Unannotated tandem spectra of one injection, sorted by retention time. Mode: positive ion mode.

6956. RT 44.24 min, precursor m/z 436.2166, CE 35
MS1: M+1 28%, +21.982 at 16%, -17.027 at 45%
427.892 35
427.149 100
419.129 27
418.236 46
401.158 88
399.333 10
398.466 19
391.270 63
390.435 35
383.014 65
372.365 9
364.884 21
362.699 28
355.336 15
347.201 12
290.966 9
261.237 10
249.019 66
231.081 19
153.165 18
135.093 38
130.007 11

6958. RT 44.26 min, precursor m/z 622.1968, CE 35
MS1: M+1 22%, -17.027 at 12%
604.162 45
603.044 17
577.185 18
541.101 23
441.992 24
424.501 14
410.774 14
406.987 93
393.101 84
389.119 100
374.964 12
371.014 17
302.981 18
289.196 55
273.029 24
271.046 14
248.962 55
247.120 44
230.924 50
205.043 51
189.074 19
181.075 47

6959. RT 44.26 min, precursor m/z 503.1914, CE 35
494.871 5
494.146 4
486.416 4
485.339 40
467.234 11
465.257 4
460.725 7
459.128 7
449.263 6
439.211 4
438.536 14
437.362 7
431.260 6
409.076 4
371.384 29
341.010 19
323.109 100
311.274 34
293.811 5
291.244 11
175.108 10
161.079 7

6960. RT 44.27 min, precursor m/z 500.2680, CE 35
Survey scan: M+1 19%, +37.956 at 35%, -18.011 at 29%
491.073 10
483.283 43
482.239 100
481.352 18
465.562 6
464.296 6
456.431 16
455.393 6
454.303 11
453.366 7
438.224 8
436.374 9
412.308 8
361.165 33
353.362 10
351.328 9
350.420 37
338.284 14
332.138 7
231.230 6
188.999 18
171.118 9

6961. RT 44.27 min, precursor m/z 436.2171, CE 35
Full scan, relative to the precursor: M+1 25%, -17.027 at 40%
427.957 23
427.135 67
419.303 26
418.289 67
417.071 15
401.168 95
400.231 27
398.835 22
391.151 89
390.241 21
383.156 100
372.414 12
365.418 29
364.694 11
362.812 22
347.209 20
321.156 11
274.325 22
248.959 73
231.029 18
145.031 16
135.010 41

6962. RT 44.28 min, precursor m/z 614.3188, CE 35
604.945 27
597.274 11
596.269 100
595.294 38
579.140 16
578.063 16
570.521 30
549.524 17
548.508 21
540.414 13
533.350 13
531.771 11
511.713 11
498.354 11
485.348 20
481.266 15
463.418 9
449.660 11
437.902 11
412.173 17
389.301 9
341.136 21

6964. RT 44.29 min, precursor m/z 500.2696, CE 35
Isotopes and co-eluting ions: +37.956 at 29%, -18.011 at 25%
491.341 15
483.409 21
482.390 100
481.182 18
469.896 9
464.267 13
456.275 23
454.429 12
452.492 8
439.442 7
438.301 18
436.104 6
410.380 10
371.424 14
360.958 20
350.889 37
350.282 7
338.330 13
321.043 6
232.968 12
189.038 28
171.078 20

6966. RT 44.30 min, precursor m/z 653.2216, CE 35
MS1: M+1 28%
643.587 13
635.230 89
634.282 61
617.321 17
609.497 18
607.311 25
576.331 12
523.463 11
521.281 19
520.291 48
490.249 18
477.112 30
405.241 12
341.145 23
339.264 13
325.269 100
323.224 25
317.069 14
313.060 18
272.081 51
271.198 24
225.068 9

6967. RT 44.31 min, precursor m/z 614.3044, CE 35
604.696 16
599.901 11
596.312 100
595.487 46
586.153 16
578.275 13
571.483 9
554.867 10
549.028 42
542.266 10
540.181 30
525.911 13
500.285 15
484.565 12
481.784 12
466.168 10
460.224 12
452.350 18
449.339 14
438.319 11
437.194 16
234.087 11

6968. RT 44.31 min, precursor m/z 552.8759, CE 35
543.891 46
543.169 12
535.262 71
534.320 52
530.099 13
522.117 29
507.728 16
506.803 47
493.192 14
488.732 32
488.076 100
480.169 12
479.091 66
461.339 16
432.343 46
413.848 26
375.226 22
372.206 22
345.321 16
343.177 20
303.338 21
211.168 31

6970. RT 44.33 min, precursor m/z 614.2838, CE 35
604.692 23
597.337 15
596.385 100
595.446 52
592.583 24
578.416 21
570.388 28
554.780 14
550.145 38
548.923 43
540.451 26
539.673 20
531.572 14
524.831 19
511.470 16
497.537 13
485.158 24
451.346 13
448.496 65
441.993 19
433.294 14
310.162 14

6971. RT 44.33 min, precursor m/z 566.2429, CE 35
548.925 7
548.251 15
547.331 3
529.518 4
521.468 3
450.416 4
434.285 14
433.196 5
419.210 5
404.303 4
387.010 6
350.992 5
324.992 5
272.184 20
271.149 20
225.151 100
211.065 6
193.123 15
184.108 17
169.117 3

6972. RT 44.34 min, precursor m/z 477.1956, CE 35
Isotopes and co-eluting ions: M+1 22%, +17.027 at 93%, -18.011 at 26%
468.299 34
460.277 28
459.163 100
458.494 27
446.489 21
441.181 17
433.154 15
430.970 24
404.932 16
370.973 16
356.242 16
348.286 25
341.276 19
331.124 19
329.165 21
327.126 15
314.896 28
308.226 15
301.193 16
273.224 15
233.198 22
183.183 22

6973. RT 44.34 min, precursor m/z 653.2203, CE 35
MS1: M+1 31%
637.602 19
636.376 45
635.359 36
634.507 76
621.564 15
617.109 43
611.133 14
608.231 25
590.250 15
562.387 16
521.436 15
520.271 76
519.322 29
477.218 26
471.038 34
430.015 22
325.305 83
323.077 19
273.282 15
272.125 52
271.212 100
244.887 18

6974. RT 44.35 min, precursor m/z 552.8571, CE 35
543.526 9
535.348 32
534.273 60
521.741 11
516.806 14
514.877 12
508.164 15
507.011 28
506.298 15
491.403 13
488.016 100
480.550 14
478.948 20
440.950 9
432.264 22
423.671 18
421.284 11
375.130 7
355.227 14
343.066 49
247.185 8
211.157 22

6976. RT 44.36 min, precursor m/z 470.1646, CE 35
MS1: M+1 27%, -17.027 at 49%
461.161 10
460.392 5
453.510 16
452.409 100
451.391 44
439.224 5
435.148 5
434.272 11
433.340 6
425.377 7
423.163 8
416.871 7
406.058 10
354.712 7
341.057 9
313.180 53
309.255 5
308.305 10
303.234 19
293.985 6
202.986 6
150.946 10

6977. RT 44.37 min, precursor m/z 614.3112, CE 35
604.418 71
597.248 21
596.266 100
595.615 54
579.762 17
578.326 26
577.220 20
551.536 16
548.679 36
539.495 43
531.637 22
484.459 36
467.449 28
460.073 21
449.988 67
447.293 18
446.163 22
441.400 18
430.085 16
428.212 20
307.188 16
303.350 21

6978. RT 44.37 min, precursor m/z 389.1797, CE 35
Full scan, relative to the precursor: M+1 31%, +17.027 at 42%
371.186 100
353.204 7
227.024 6
209.069 11
191.112 3

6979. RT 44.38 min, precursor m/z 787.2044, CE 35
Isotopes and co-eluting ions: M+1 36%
769.326 72
768.400 68
765.725 25
761.538 21
758.450 29
751.653 48
750.668 16
746.949 17
710.196 20
706.772 29
701.383 35
687.236 22
667.526 20
655.445 18
639.483 42
625.281 50
624.204 14
449.113 75
431.239 24
339.178 40
329.146 25
287.151 100

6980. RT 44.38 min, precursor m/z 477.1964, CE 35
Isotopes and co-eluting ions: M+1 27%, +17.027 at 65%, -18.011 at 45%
467.678 25
464.690 9
459.232 100
458.325 22
456.457 15
453.439 14
441.173 17
433.285 9
416.385 12
412.867 16
405.307 15
403.397 15
375.387 11
348.089 10
346.800 11
343.318 10
333.253 10
328.966 12
315.002 11
301.327 24
233.175 13
183.071 12

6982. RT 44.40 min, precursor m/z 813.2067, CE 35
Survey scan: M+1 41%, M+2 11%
795.162 39
776.783 7
681.252 14
663.170 33
651.183 84
645.223 13
627.250 4
565.243 5
519.158 100
501.312 3
433.226 8
403.290 7
271.082 81

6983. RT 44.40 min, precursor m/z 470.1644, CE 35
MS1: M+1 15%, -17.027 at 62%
461.401 6
460.401 11
452.457 90
451.157 30
438.862 11
435.272 9
434.120 7
426.019 9
406.022 6
405.266 5
398.420 5
395.944 6
382.419 5
377.234 4
341.215 9
312.953 100
304.285 6
303.244 16
290.264 7
270.926 6
169.108 5
151.133 6

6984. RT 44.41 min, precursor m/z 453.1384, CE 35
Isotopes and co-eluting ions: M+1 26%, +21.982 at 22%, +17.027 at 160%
444.522 52
437.351 11
436.338 23
435.221 100
434.318 44
423.506 13
421.211 11
417.199 20
409.258 36
407.063 11
406.418 12
388.862 16
387.933 16
379.672 16
378.951 17
362.843 9
319.247 12
313.096 30
305.241 11
253.083 12
231.078 27
179.040 9

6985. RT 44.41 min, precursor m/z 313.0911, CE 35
295.120 53
169.069 9
150.998 100

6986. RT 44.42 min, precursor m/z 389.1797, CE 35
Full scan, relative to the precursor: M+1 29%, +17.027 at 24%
371.208 100
353.306 7
227.009 5
209.045 11
191.133 4

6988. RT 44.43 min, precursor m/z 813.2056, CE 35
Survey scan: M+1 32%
795.261 15
777.214 5
681.188 5
663.228 7
651.196 84
645.277 6
565.293 4
519.183 100
433.244 8
403.251 5
271.084 66

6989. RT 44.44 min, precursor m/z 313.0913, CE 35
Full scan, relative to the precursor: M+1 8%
295.117 56
169.076 9
150.991 100

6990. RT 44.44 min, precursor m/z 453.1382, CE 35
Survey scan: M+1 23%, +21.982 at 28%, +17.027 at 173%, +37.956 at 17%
444.268 31
443.528 15
436.191 25
435.215 100
434.273 62
421.338 10
416.994 30
415.855 14
414.922 19
409.227 12
398.922 20
395.264 11
388.459 16
370.728 17
312.934 28
289.098 12
271.166 12
253.159 29
249.004 11
231.162 22
207.197 11
150.991 13

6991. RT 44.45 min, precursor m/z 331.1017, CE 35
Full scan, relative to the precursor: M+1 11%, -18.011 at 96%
314.048 19
312.970 100
285.251 23
284.146 50
210.175 12
209.148 39
207.039 4

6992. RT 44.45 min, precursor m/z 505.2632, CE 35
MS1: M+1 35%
496.779 7
496.023 19
488.268 5
487.239 100
482.669 8
475.033 7
469.274 18
461.353 7
459.032 8
433.267 8
422.393 5
414.212 5
407.180 5
390.475 5
388.219 4
373.270 28
357.398 6
343.315 31
324.227 5
321.085 6
308.055 11
233.189 5

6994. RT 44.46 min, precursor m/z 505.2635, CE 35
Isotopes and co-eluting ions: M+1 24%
495.994 16
493.792 13
487.330 84
476.470 8
469.264 11
461.322 11
459.365 17
457.362 9
440.941 11
440.255 24
429.942 9
423.017 10
422.307 48
383.248 8
373.171 50
358.220 9
343.175 100
307.998 12
307.048 33
295.218 9
288.828 10
251.122 12

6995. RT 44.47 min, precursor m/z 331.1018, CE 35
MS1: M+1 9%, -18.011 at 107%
314.173 17
312.977 100
285.253 30
284.133 51
210.170 15
209.132 41

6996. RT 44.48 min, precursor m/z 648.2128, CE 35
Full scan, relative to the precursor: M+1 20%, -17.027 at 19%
631.012 42
630.334 72
629.370 100
613.612 29
612.596 36
611.232 32
605.974 38
603.514 18
602.288 21
594.754 57
590.878 19
585.323 26
582.099 58
574.824 35
518.161 34
515.771 41
485.063 28
471.258 18
466.665 22
449.003 47
400.237 25
285.143 22

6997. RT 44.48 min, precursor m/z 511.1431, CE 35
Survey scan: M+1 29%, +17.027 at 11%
493.095 82
263.106 43
245.064 100
191.019 4

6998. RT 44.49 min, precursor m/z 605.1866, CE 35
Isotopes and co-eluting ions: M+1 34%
587.264 63
586.220 39
564.753 9
561.031 24
557.698 12
543.297 10
540.377 11
525.289 13
524.417 11
523.008 10
481.294 12
475.955 9
475.207 10
449.948 10
441.515 8
396.307 29
380.203 12
357.209 100
339.005 9
287.156 10
279.290 15
249.068 9

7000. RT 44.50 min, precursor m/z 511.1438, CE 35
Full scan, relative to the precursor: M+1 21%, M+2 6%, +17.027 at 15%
493.175 85
263.098 43
245.090 100
191.066 4

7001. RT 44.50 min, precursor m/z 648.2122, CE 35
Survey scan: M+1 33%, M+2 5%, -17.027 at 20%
630.778 52
630.163 57
629.289 100
612.567 39
611.575 26
603.336 26
601.142 18
589.299 29
584.173 22
582.030 44
566.024 36
556.811 22
545.798 18
515.582 38
486.485 21
485.406 19
484.658 15
472.294 15
448.950 40
398.246 19
356.201 15
303.247 20

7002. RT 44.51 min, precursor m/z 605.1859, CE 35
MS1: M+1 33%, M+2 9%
596.392 12
592.756 15
587.359 100
586.441 64
585.613 11
567.615 18
560.816 11
543.432 18
539.882 29
538.925 13
476.480 11
475.198 22
443.323 15
421.149 16
409.359 14
396.271 12
393.170 10
380.247 14
379.139 13
357.310 97
356.687 22
339.134 24

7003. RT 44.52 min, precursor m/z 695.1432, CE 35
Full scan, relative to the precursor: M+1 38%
677.366 5
676.441 6
519.171 15
393.071 3
271.034 100

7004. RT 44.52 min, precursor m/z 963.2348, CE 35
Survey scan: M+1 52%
948.181 6
945.619 20
944.244 8
940.032 4
924.679 14
918.627 5
901.279 8
900.529 7
896.549 7
878.645 12
875.539 4
824.728 9
806.234 5
801.258 100
800.432 15
787.416 8
721.005 4
681.184 7
620.208 9
561.411 6
518.954 10
361.966 5

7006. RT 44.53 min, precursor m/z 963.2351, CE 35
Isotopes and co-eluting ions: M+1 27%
947.091 4
946.378 6
944.378 22
933.633 7
919.391 6
917.252 5
895.402 5
891.051 5
871.389 12
867.067 4
842.094 5
837.445 8
801.355 100
800.684 27
724.799 13
715.377 10
714.437 8
538.708 5
518.997 13
407.180 10
401.324 4
271.246 14

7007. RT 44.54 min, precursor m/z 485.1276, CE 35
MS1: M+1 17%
476.175 6
475.409 5
467.325 100
466.307 56
462.478 5
457.220 6
449.413 30
448.758 15
439.444 10
420.102 5
404.287 5
402.919 6
396.954 8
356.292 5
323.008 5
322.095 6
313.044 10
279.201 10
277.248 7
260.810 8
203.102 12
169.030 5

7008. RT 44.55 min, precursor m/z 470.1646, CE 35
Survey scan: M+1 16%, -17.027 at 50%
462.231 23
454.109 23
453.248 100
452.408 98
439.256 15
435.243 14
427.171 19
425.160 9
423.943 9
408.294 13
407.311 29
406.296 9
385.165 32
383.343 9
327.143 13
314.167 30
313.024 41
309.361 22
304.160 14
303.124 15
223.215 87
205.207 34

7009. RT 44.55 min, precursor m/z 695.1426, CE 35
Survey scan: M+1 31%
677.479 5
676.380 7
519.209 13
461.001 3
271.092 100

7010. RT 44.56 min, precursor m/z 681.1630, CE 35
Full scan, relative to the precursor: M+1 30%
663.302 10
662.210 26
549.237 7
519.134 29
433.085 3
424.956 5
406.935 5
319.113 6
301.134 6
271.099 100
203.133 6

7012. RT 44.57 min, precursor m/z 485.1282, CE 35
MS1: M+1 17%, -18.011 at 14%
476.471 7
475.747 6
470.391 5
468.741 10
467.400 100
466.378 51
449.384 46
448.659 12
439.360 9
431.070 13
420.878 6
419.872 12
379.964 6
379.209 8
356.075 11
323.378 6
313.056 11
267.103 7
261.036 5
219.183 7
213.014 6
203.106 10

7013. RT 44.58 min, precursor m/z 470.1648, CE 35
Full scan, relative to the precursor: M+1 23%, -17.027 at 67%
463.120 11
462.356 6
461.189 5
453.455 100
452.318 30
435.230 15
434.055 9
427.347 23
426.138 7
411.114 7
407.396 12
406.167 17
398.302 5
385.165 43
313.994 29
312.877 35
309.095 14
296.994 6
223.169 53
204.981 13
163.060 5
151.923 5

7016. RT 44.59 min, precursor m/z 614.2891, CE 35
597.468 16
596.196 100
595.280 41
586.410 12
582.426 14
578.490 12
572.356 10
569.812 11
551.319 18
549.454 23
547.998 14
540.739 17
501.572 12
485.159 27
469.177 10
468.374 14
460.333 11
449.290 16
433.381 16
392.244 12
351.228 13
306.940 11

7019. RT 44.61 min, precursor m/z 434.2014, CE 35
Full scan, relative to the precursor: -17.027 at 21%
424.224 4
417.179 11
416.427 42
415.244 14
399.323 50
397.186 4
371.256 3
272.121 100
271.097 60
248.967 32
231.231 4
151.033 4
132.952 3

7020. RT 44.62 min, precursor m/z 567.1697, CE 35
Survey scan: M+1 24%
558.335 11
549.304 31
548.265 26
523.367 7
505.306 7
477.136 6
458.828 6
446.392 9
435.206 38
434.139 38
433.217 9
417.194 10
405.150 100
403.354 9
391.369 7
387.230 8
314.953 9
299.330 7
273.115 32
272.115 34
271.139 36
236.151 7

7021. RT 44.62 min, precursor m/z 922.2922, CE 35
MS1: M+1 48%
904.131 87
891.268 31
864.202 59
853.773 63
849.410 21
841.179 56
836.854 30
800.020 21
790.342 41
774.392 100
769.876 35
745.726 31
673.049 30
656.479 86
567.453 72
566.375 30
562.825 22
545.346 28
527.610 49
434.251 46
403.346 22
303.245 34

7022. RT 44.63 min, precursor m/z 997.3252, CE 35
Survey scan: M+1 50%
983.212 100
981.700 37
980.816 20
967.414 26
965.523 32
957.658 77
953.476 49
952.616 63
949.168 16
934.513 17
915.296 48
892.437 38
857.357 48
794.339 21
749.531 27
739.372 19
630.142 21
577.219 14
554.619 15
508.405 21
387.133 17
321.349 30

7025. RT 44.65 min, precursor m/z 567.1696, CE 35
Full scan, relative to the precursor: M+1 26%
557.962 12
553.183 10
549.289 58
548.378 25
544.166 21
539.417 11
531.449 11
523.309 14
522.325 10
435.026 23
434.313 48
433.209 9
422.443 9
417.091 11
405.236 100
387.221 9
368.974 27
315.074 10
273.178 19
272.135 74
271.116 36
224.786 9

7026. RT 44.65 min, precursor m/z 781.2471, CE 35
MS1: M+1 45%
772.917 74
769.022 30
763.339 47
762.470 100
737.535 85
736.514 35
733.123 51
731.921 68
719.544 54
715.820 43
713.925 28
709.021 35
681.448 28
665.364 36
653.400 31
649.175 69
619.338 56
612.281 40
563.448 58
538.513 47
468.190 30
281.146 40

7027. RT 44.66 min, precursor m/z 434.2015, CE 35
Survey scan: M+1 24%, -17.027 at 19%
425.242 3
416.975 11
416.186 12
415.175 11
399.060 36
398.163 10
272.061 100
271.211 71
248.985 20

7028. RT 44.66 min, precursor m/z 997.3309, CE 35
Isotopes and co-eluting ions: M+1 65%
978.526 36
963.395 24
955.674 29
953.341 100
951.029 19
918.284 17
834.948 32
823.085 46
821.542 19
819.205 46
799.509 26
787.400 15
784.558 20
727.052 16
696.715 19
681.568 38
655.746 18
482.543 16
479.090 34
442.220 18
387.364 26
357.187 19

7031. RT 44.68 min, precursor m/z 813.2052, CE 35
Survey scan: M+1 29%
652.308 36
651.186 61
565.155 4
520.265 44
519.190 100
433.131 6
272.165 15
271.156 53

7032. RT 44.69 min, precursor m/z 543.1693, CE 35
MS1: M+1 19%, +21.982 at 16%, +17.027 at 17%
533.797 24
527.246 9
526.395 12
525.335 100
524.336 37
509.343 7
507.378 12
499.386 25
482.128 8
478.397 10
413.736 11
412.667 8
381.286 9
378.321 7
367.404 15
332.210 25
314.235 15
299.104 12
296.345 9
295.307 9
293.039 8
220.253 9

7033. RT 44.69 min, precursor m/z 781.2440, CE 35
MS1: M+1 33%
772.254 27
763.457 70
762.429 42
750.641 47
744.528 100
737.677 31
720.589 50
707.258 34
679.500 39
678.621 51
667.610 27
660.662 30
652.838 31
633.361 37
627.385 30
600.240 30
536.757 28
502.097 27
474.089 44
437.374 33
399.414 36
313.807 27

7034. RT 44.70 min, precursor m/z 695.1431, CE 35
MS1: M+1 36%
677.218 6
651.197 4
610.163 6
609.191 22
520.234 6
519.199 20
272.066 14
271.114 100

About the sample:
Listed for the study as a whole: Petroselinum crispum, blank sample
MS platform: LTQ-FT (Thermo Fisher Scientific)
Run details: organism: Petroselinum crispum; tissue: root; cultivar: Paramount; treatment: cultivation shelf grown
Dataset: LC-MS analysis of parsley
